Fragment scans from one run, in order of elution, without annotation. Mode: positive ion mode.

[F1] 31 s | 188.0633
99.0623:349 114.9779:265 119.9402:241 119.9785:301 128.9529:891 136.9535:277 145.9275:999 151.0281:325 159.9656:253 188.0605:782

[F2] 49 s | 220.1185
90.0563:111 98.0252:215 116.0391:104 128.9512:81 174.9430:101 184.0945:148 188.9682:259 202.0741:71 202.1044:215 220.1199:999

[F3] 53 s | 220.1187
90.0557:94 116.0342:62 124.0768:53 135.0116:101 178.9742:71 184.1021:145 196.9162:62 197.0458:53 202.1110:140 220.1193:999

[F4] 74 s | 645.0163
174.1108:930 459.6709:999 487.0889:827 507.0128:792 523.8127:655 529.1699:930 564.9769:965 576.7158:896 588.0135:586 590.5764:723

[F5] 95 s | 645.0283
235.9189:200 335.9612:263 352.4337:282 418.8209:263 479.7838:218 532.2758:245 535.6700:309 564.2483:236 591.9341:227 645.0251:999

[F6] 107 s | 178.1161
84.9611:563 119.0493:999 121.9713:310 131.0055:366 134.9475:281 146.1004:408 160.0845:380

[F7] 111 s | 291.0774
89.0665:114 118.0855:71 149.1313:80 194.0851:88 202.8552:77 207.0512:80 239.8681:85 269.8747:83 289.0901:999 291.0815:427

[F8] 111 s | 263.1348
83.0501:108 113.9060:96 137.1440:135 164.0678:87 203.8673:84 249.0959:72 259.0159:72 261.0151:75 261.1288:999 263.1375:330

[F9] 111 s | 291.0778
129.9564:66 198.1168:69 226.0287:66 231.0793:77 254.9443:88 255.8832:69 265.9742:80 289.0421:88 289.0881:999 291.0755:327

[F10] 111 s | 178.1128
89.0575:419 98.9778:322 118.9164:467 119.0495:999 120.0567:370 131.9998:500 140.0032:532 149.0116:483 150.0040:435 160.0309:451

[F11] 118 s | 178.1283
91.0206:179 95.0895:179 98.9871:160 99.0240:197 118.9199:148 119.0495:999 131.0015:296 132.0012:142 145.9406:123 160.0733:154

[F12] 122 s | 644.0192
355.4008:99 398.9642:99 399.6837:79 428.8231:112 474.0214:74 488.0192:77 530.8702:110 561.1497:101 562.5043:88 644.0120:999

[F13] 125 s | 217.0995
114.9698:589 134.8851:589 152.9472:871 156.0869:768 177.0122:640 181.9214:999 188.0702:973 194.9279:640 198.0110:743 204.0454:640

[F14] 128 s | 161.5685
126.0438:896 128.1282:293 139.0519:999 145.0801:310 148.0551:603 160.0601:620

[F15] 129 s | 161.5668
100.9910:139 115.9660:88 117.0380:113 124.9885:102 130.0573:187 139.0516:999 141.0492:113 145.0185:168 148.0553:249 150.0508:187

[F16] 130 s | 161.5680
84.9579:285 100.9927:506 101.9506:272 104.0341:623 109.0084:441 126.0419:610 139.0258:428 139.0531:999 144.0084:480 145.0166:467

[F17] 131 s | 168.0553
84.9637:114 104.0315:83 125.9850:131 126.0442:262 127.0487:105 139.0487:164 143.9972:131 146.0409:81 148.0566:109 168.0567:999

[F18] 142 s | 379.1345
115.9618:39 159.0342:74 204.0736:39 233.0723:124 246.9267:45 251.0793:40 319.1386:283 376.9508:43 377.1419:999 379.1353:562

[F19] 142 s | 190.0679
117.0397:44 126.0453:75 132.9845:39 139.0529:129 143.0024:31 149.9756:43 150.0941:42 160.8437:50 161.0644:259 190.0673:999

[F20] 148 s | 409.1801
140.0722:78 149.0155:86 212.0796:100 225.1552:108 247.9557:83 251.0474:78 322.9527:83 363.1628:225 407.1864:982 409.1852:999

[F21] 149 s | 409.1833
156.0142:27 163.1182:30 178.1605:32 205.0939:40 265.1776:29 284.2477:38 350.1863:32 407.1423:30 407.1900:586 409.1837:999

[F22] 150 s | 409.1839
349.1835:83 350.1887:34 383.9909:32 407.1891:999 409.1865:593

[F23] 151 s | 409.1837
349.1826:104 350.1868:23 407.1894:999 409.1882:116

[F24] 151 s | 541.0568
116.0292:41 156.0132:594 157.0154:60 271.0319:999 272.0348:136 273.0312:108 293.0143:30 345.0023:35 402.0063:36 539.1777:35

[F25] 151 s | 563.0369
271.0307:136 293.0156:999 294.0193:238 295.0137:120 295.1147:146 326.9830:136 333.0826:123 481.2699:87 484.1335:118 486.5480:110

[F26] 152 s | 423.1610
156.0214:40 173.0605:32 305.1618:33 348.9057:43 363.0177:33 363.1632:272 380.1641:40 420.4390:32 421.1689:999 423.1591:532

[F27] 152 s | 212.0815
116.0190:87 118.0376:97 118.0545:73 133.9612:66 139.0506:280 145.0205:139 161.0599:378 183.0799:244 193.9322:68 212.0833:999

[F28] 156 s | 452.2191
232.9117:126 248.9205:121 264.7823:115 348.1489:88 352.9126:170 384.0584:291 393.7198:99 397.3956:121 407.1999:99 452.2197:999

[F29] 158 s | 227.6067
139.0515:489 145.0170:372 148.0584:298 161.0662:999 163.0269:446 189.0406:600 201.9857:250 205.0914:781 207.0537:882 208.0599:473

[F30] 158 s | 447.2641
87.0451:214 89.0611:293 103.0393:364 133.0858:218 147.0627:106 177.1133:146 191.0897:103 393.2108:319 429.2343:999 430.2392:208

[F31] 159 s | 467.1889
233.0437:29 300.1728:35 305.1541:24 349.1913:46 407.1937:190 408.1973:55 455.4972:37 465.1198:26 465.1942:999 467.1848:327

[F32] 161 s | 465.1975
133.0863:14 147.9820:10 240.1319:10 306.7243:11 349.1864:28 350.1994:14 407.1898:143 408.1957:26 453.6543:11 465.1952:999

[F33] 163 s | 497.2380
87.0470:26 133.0909:29 171.0689:21 349.1826:23 455.2412:22 457.0175:23 469.9189:23 478.8313:21 495.2436:296 497.2366:999

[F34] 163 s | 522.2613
133.0844:426 158.9145:341 251.0830:365 252.9173:317 262.8824:317 266.9948:390 301.0593:329 389.4119:353 459.2806:999 460.2486:305

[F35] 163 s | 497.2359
179.1097:11 190.0319:11 231.0857:23 399.3614:12 433.8023:12 437.2428:11 494.1942:13 494.2641:12 495.2452:295 497.2353:999

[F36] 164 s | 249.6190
145.0167:301 161.0645:171 163.0277:219 174.0697:182 183.0789:282 189.0422:332 205.0905:261 207.0567:340 227.1031:999 233.0689:272

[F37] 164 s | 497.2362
437.2348:60 438.2386:33 495.2415:999 497.2364:349

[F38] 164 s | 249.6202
139.0524:279 160.0623:196 161.0661:504 163.0298:250 183.0754:206 189.0435:617 205.0903:989 207.0569:299 227.1052:999 233.0719:749

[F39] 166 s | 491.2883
89.0607:665 103.0401:625 133.0860:191 177.1127:236 235.1161:89 265.1610:90 437.2361:558 473.2566:999 474.2575:143 491.2935:267

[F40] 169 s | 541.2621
244.1346:15 280.1149:15 311.2053:14 481.2694:25 482.2709:15 537.7529:20 539.1337:22 539.2682:655 541.2618:999

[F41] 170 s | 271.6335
139.0520:156 163.0270:184 174.0747:342 189.0446:320 207.0532:313 218.1004:135 227.1019:222 233.0685:299 249.1193:999 251.0802:220

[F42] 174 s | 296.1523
90.0635:90 106.0498:74 133.0523:103 136.9314:93 250.1255:155 254.9006:77 279.1039:74 281.0865:148 294.1476:422 296.1540:999

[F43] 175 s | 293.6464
145.0188:236 161.0648:214 163.0272:197 174.0731:323 183.0801:250 189.0437:245 207.0565:217 233.0712:584 271.1333:999 277.0976:431

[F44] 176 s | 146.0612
104.0473:47 114.9600:78 116.1198:40 117.0575:71 118.0647:660 119.0715:63 119.9480:38 123.9680:54 146.0614:999

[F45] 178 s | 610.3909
87.0440:32 89.0606:352 133.0861:287 134.0899:49 177.1127:125 591.3568:418 592.3620:130 593.3591:33 608.3854:999 610.3909:58

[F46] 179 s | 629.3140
569.3181:54 570.3105:26 627.3201:999 629.3152:985

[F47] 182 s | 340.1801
89.0595:18 90.0664:10 144.0767:32 175.0775:10 188.1066:10 233.0699:14 297.9981:10 321.2230:10 338.1711:27 340.1781:999

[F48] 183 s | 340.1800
89.0605:30 133.0889:17 171.1452:19 188.0980:18 189.1056:17 241.1227:16 337.6710:31 338.1760:33 338.6780:23 340.1788:999

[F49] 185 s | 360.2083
87.0446:265 89.0608:999 187.0263:140 188.1016:603 209.0586:169 218.0956:174 219.1252:145 240.1119:241 262.1326:222 340.7131:145

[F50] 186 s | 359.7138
89.0604:999 133.0869:366 144.0767:353 166.0897:507 177.1122:517 207.0553:416 277.0990:271 315.1537:296 337.1664:217 351.2022:592

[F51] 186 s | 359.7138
89.0593:780 133.0856:999 144.0775:578 166.0903:571 188.1060:376 196.0884:265 233.0713:324 240.1136:289 277.0981:494 351.2032:463

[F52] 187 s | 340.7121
80.0546:115 89.0593:999 102.0674:249 124.0797:115 133.0871:704 134.0895:147 155.0992:187 177.1118:335 199.1230:133 244.1559:109

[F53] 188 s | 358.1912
89.0595:999 131.0735:362 133.0824:955 144.0783:406 188.1002:439 232.1332:351 287.1478:417 309.1941:450 338.1344:373 340.2106:812

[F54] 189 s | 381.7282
89.0596:999 133.0871:890 144.0779:315 166.0916:365 177.1135:288 188.1018:327 210.1213:329 254.1404:254 359.1879:173 373.2146:279

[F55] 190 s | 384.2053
87.0458:35 89.0587:67 133.0838:47 144.0774:24 166.0933:24 188.1029:35 232.1302:18 373.2081:20 381.6909:24 384.2054:999

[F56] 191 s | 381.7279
89.0608:999 103.0402:176 133.0857:457 144.0804:299 151.0663:144 161.0651:236 167.0424:144 188.1030:563 313.1979:137 373.2197:207

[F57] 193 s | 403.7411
89.0604:999 90.0633:223 133.0869:484 155.0988:215 166.0914:544 177.1137:546 188.1027:292 210.1188:465 276.1525:198 395.2304:287

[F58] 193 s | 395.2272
89.0605:999 133.0883:939 144.0783:409 155.1040:111 166.0901:480 188.1044:260 199.1329:199 221.1361:104 265.1643:216 384.7332:118

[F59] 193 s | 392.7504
89.0595:999 133.0877:288 134.0860:101 144.0766:161 166.0925:147 177.1123:288 199.1335:79 221.1440:172 360.0243:79 391.1941:121

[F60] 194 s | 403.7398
89.0592:721 133.0872:999 166.0925:307 177.1104:485 188.0955:269 210.1187:509 221.1174:259 254.1428:485 395.2302:826 395.7332:269

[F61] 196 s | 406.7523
80.0544:192 89.0609:929 133.0388:94 133.0867:999 146.0903:106 155.0998:370 164.1081:178 177.1139:802 199.1248:132 221.1411:389

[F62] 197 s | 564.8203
89.0615:402 133.0832:362 263.1525:149 305.1606:178 384.9166:146 437.2331:159 512.2761:151 556.3153:999 556.8093:454 557.3068:140

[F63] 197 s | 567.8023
89.0605:188 243.1201:87 349.1840:93 426.7424:97 556.3202:125 556.8046:95 564.2858:123 564.7931:148 565.2981:119 567.8006:999

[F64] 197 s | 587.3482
87.0428:914 207.0555:585 233.0700:557 261.1338:999 335.1207:557 407.4915:571 463.2726:614 534.7843:557 567.3351:885 578.3286:842

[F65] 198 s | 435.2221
89.0584:302 103.0405:87 121.1037:96 133.0868:100 199.1250:106 217.1060:93 276.9630:93 331.0641:109 433.4847:100 435.2230:999

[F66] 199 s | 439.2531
89.0609:999 124.0803:196 133.0879:811 144.0779:293 155.0999:150 166.0899:567 177.1133:632 188.1050:297 210.1191:209 221.1376:261

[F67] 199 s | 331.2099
155.0193:27 179.1096:25 221.8530:26 235.1113:32 264.8893:25 282.9300:34 283.1019:42 309.8882:37 329.1898:102 331.2094:999

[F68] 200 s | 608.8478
89.0609:923 133.0859:861 177.1147:641 189.1104:292 207.0505:272 239.1538:379 437.2438:318 600.3403:451 600.8419:999 601.3370:241

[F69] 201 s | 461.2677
89.0608:603 131.0722:112 133.0864:999 144.0775:243 166.0881:304 177.1140:421 188.0866:111 199.1293:118 210.1165:129 221.1384:248

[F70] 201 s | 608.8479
89.0599:661 133.0874:449 177.1128:283 305.1611:192 306.1640:166 316.1782:153 438.2302:169 597.8529:182 600.3361:999 600.8340:635

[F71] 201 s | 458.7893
87.0450:127 89.0605:999 90.0653:154 133.0855:347 166.0906:224 177.1115:634 199.1259:120 210.1181:195 221.1384:152 457.2364:623

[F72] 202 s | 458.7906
89.0609:763 102.0640:198 133.0869:999 146.0949:217 166.0899:311 177.1113:430 221.1366:233 243.1482:241 450.2740:181 457.2249:190

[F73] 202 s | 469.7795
89.0616:999 133.0847:676 177.1126:722 178.1131:217 233.0763:288 239.1076:267 450.2743:262 458.7881:252 459.2862:242 461.2715:409

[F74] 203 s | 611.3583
89.0584:384 95.0522:153 133.0874:999 177.1128:236 239.1453:193 437.2401:150 600.3314:219 608.3198:379 608.8185:236 609.3131:341

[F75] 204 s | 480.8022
89.0610:941 133.0852:645 144.0775:366 166.0915:230 177.1143:530 178.1179:185 188.1030:445 221.1381:545 472.8025:321 479.2499:999

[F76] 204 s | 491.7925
89.0595:455 133.0871:999 175.0950:187 188.1059:309 210.1167:354 222.1420:223 480.8036:181 481.3017:184 483.2816:648 483.7855:410

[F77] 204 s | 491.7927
89.0611:999 133.0880:483 144.0765:244 166.0935:272 210.1160:349 221.1398:258 232.1326:607 320.1838:272 483.2837:884 491.7914:392

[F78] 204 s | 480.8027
89.0602:999 133.0856:427 144.0765:164 166.0912:156 177.1127:572 188.1050:307 210.1164:246 221.1387:305 222.1438:225 479.2441:570

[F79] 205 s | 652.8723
89.0616:739 133.0862:665 195.1219:313 243.1164:348 393.2118:230 591.2976:235 634.3776:230 644.3633:999 644.8615:548 645.3707:543

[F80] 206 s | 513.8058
89.0614:999 133.0841:552 177.1146:539 188.1038:296 210.1171:401 254.1445:456 276.1552:351 505.2864:715 505.7904:287 513.8045:724

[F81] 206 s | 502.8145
89.0606:999 90.0639:168 133.0855:755 155.1028:170 177.1118:424 188.1059:153 199.1291:183 221.1391:254 243.1432:155 501.2593:481

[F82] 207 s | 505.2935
89.0593:999 133.0871:977 144.0773:504 155.0996:210 166.0941:312 177.1131:531 221.1389:330 232.1303:218 243.1572:214 254.1423:226

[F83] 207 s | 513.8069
89.0609:999 133.0893:893 166.0892:360 177.1149:401 210.1150:573 232.1307:948 243.1479:284 254.1411:299 505.2975:644 505.7895:320

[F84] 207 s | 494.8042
87.0479:203 89.0600:916 124.0849:301 133.0857:999 177.1122:528 199.1245:164 221.1341:191 222.1517:149 233.0744:128 492.2496:143

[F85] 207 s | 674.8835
89.0611:241 177.1105:557 221.1522:270 305.1558:454 663.9036:344 666.3751:999 666.8756:683 672.4031:362 673.3681:304 674.8771:763

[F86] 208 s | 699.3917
89.0592:670 133.0867:926 177.1114:368 217.1022:473 437.2351:414 609.3159:342 688.3802:604 688.8919:749 696.3699:992 696.8802:999

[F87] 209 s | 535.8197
89.0615:999 133.0883:512 166.0919:356 177.1157:299 188.1034:327 232.1360:248 524.8307:333 527.3113:658 527.8025:282 535.8142:424

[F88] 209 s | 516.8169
80.0565:261 89.0604:892 111.0751:154 133.0854:999 155.0988:171 168.1104:173 177.1152:721 199.1295:198 221.1373:382 337.1950:154

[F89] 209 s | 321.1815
108.0819:222 126.0912:297 150.0927:590 168.1021:999 178.0874:377 196.0969:419 275.1820:245 293.1871:201 303.1740:569 321.1841:944

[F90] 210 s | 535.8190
133.0851:999 151.0660:312 166.0905:370 177.1116:661 188.1053:270 210.1169:380 232.1301:349 237.0812:260 516.8370:255 527.3124:645

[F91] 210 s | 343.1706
112.0531:77 166.0878:72 233.0709:72 248.9922:72 294.0080:63 295.8460:65 317.1687:63 331.2183:91 341.2641:101 343.1733:999

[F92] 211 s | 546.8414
89.0595:999 133.0849:528 144.0820:173 166.0919:276 177.1114:398 188.1012:203 199.1255:168 221.1507:211 232.1306:162 545.2878:414

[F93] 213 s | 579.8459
89.0598:469 133.0867:848 177.1141:544 193.0528:294 221.1355:291 232.1314:349 254.1422:438 571.3276:835 571.8285:410 579.8433:999

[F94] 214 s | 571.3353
89.0609:767 90.0612:194 133.0869:999 144.0786:179 177.1134:276 188.1061:317 232.1283:300 276.1530:185 567.8041:188 568.3013:182

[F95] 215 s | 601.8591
89.0599:999 133.0858:899 166.0902:360 177.1113:535 276.1575:320 299.1783:270 354.2008:270 593.3444:519 593.8392:330 599.8489:300

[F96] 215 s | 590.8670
80.0569:233 89.0601:999 133.0869:534 144.0772:172 177.1139:246 199.1256:221 210.1200:228 221.1412:255 265.1636:197 589.3119:495

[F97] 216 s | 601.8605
87.0455:261 89.0612:627 133.0866:899 177.1060:311 254.1405:383 485.9955:255 593.3394:755 593.8500:427 599.3924:444 601.8665:999

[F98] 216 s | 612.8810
89.0594:589 103.0371:166 133.0849:601 175.1006:266 177.1162:388 221.1361:191 232.1201:222 468.2425:250 610.2892:160 611.3335:999

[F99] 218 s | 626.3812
89.0610:143 117.0908:53 133.0864:181 177.1107:100 221.1407:118 243.1477:75 541.0022:73 623.0314:999 623.8726:133 624.0330:270

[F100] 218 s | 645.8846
80.0568:245 89.0598:748 133.0847:999 177.1118:311 298.1736:239 634.8929:431 637.3715:473 637.8761:347 643.4045:772 644.0114:718

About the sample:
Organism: Homo sapiens
Instrument: maXis impact HD
Sample: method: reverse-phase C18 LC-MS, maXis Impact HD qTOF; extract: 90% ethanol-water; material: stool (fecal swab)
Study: American Gut Phase 1 - Metabolomics
